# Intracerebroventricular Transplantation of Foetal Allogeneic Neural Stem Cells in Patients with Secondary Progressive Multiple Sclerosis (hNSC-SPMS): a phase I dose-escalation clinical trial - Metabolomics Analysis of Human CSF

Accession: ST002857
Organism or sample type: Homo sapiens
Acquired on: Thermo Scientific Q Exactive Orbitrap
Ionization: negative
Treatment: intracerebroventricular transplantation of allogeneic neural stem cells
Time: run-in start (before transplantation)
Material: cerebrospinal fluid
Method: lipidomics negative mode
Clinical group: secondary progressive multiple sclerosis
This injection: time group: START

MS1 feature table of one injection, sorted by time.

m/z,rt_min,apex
179.0557,2.38,3.4e4
220.9955,2.38,3.3e4
391.8806,2.38,3.1e4
254.8055,2.38,2.6e4
583.1013,2.38,2.4e4
219.1133,2.38,2.3e4
333.1382,2.39,6.5e4
283.9944,2.39,5.7e4
327.0943,2.39,3.8e4
371.1200,2.39,5.7e4
203.0288,2.40,3.8e4
297.1533,2.40,3.1e4
501.0696,2.40,2.9e4
598.0815,2.41,5.1e4
139.0864,2.41,4.6e4
180.1021,2.41,3.6e4
375.2753,2.42,1.1e5
397.0664,2.42,9.1e4
159.9746,2.42,6.9e4
452.0240,2.42,4.4e4
154.0974,2.42,3.0e4
575.1066,2.43,1.1e5
598.1301,2.43,1.0e5
223.1447,2.43,9.8e4
396.0693,2.43,8.1e4
676.1070,2.43,7.2e4
305.1975,2.43,7.0e4
477.2492,2.43,6.7e4
430.6861,2.43,5.7e4
179.9043,2.43,5.6e4
192.9804,2.43,4.5e4
554.3465,2.44,8.9e4
224.6721,2.44,5.8e4
316.0580,2.44,5.6e4
573.0897,2.44,5.4e4
491.0896,2.44,4.1e4
683.0928,2.46,1.2e5
645.0656,2.46,7.8e4
659.0268,2.46,7.1e4
434.0115,2.46,4.7e4
226.1441,2.46,4.3e4
215.0092,2.46,3.8e4
664.0540,2.46,1.0e5
261.0417,2.46,1.0e5
154.0862,2.46,9.8e4
759.0429,2.46,7.9e4
168.1019,2.46,6.3e4
221.1290,2.46,6.2e4
391.0193,2.46,4.1e4
623.1251,2.47,6.4e4
578.0682,2.47,6.3e4
600.1100,2.47,5.5e4
147.0291,2.47,2.9e4
239.1640,2.48,5.5e4
464.0963,2.48,5.3e4
247.0441,2.48,5.2e4
390.3098,2.48,4.0e4
525.0598,2.49,1.1e5
243.0356,2.49,7.4e4
525.0407,2.49,6.0e4
760.0437,2.49,5.8e4
303.0027,2.49,5.7e4
151.0502,2.49,2.4e4
580.3617,2.49,7.6e4
148.0757,2.49,7.4e4
179.0816,2.49,5.4e4
207.1133,2.49,5.3e4
284.9917,2.49,4.4e4
613.0759,2.50,9.9e4
176.0823,2.50,4.6e4
313.0426,2.52,1.1e5
450.0611,2.52,9.9e4
439.0688,2.52,8.5e4
228.1600,2.52,7.3e4
185.1540,2.53,8.8e4
242.0385,2.56,1.2e5
318.0370,2.56,1.1e5
501.0688,2.56,9.1e4
500.0732,2.56,8.6e4
210.0662,2.56,8.0e4
203.0291,2.56,4.4e4
393.0703,2.58,1.2e5
461.3880,2.58,1.1e5
614.0759,2.58,7.5e4
238.9571,2.58,6.2e4
530.1373,2.59,1.1e5
140.0705,2.59,9.7e4
271.0130,2.59,9.1e4
355.9987,2.59,8.9e4
269.1511,2.59,8.6e4
506.0507,2.59,7.4e4
223.1447,2.60,8.1e4
179.0557,2.61,1.0e5
168.0399,2.61,6.2e4
190.0978,2.61,5.3e4
141.0657,2.61,4.0e4
316.0576,2.63,9.6e4
279.2332,2.63,9.4e4
302.0057,2.63,7.9e4
238.6764,2.64,1.2e5
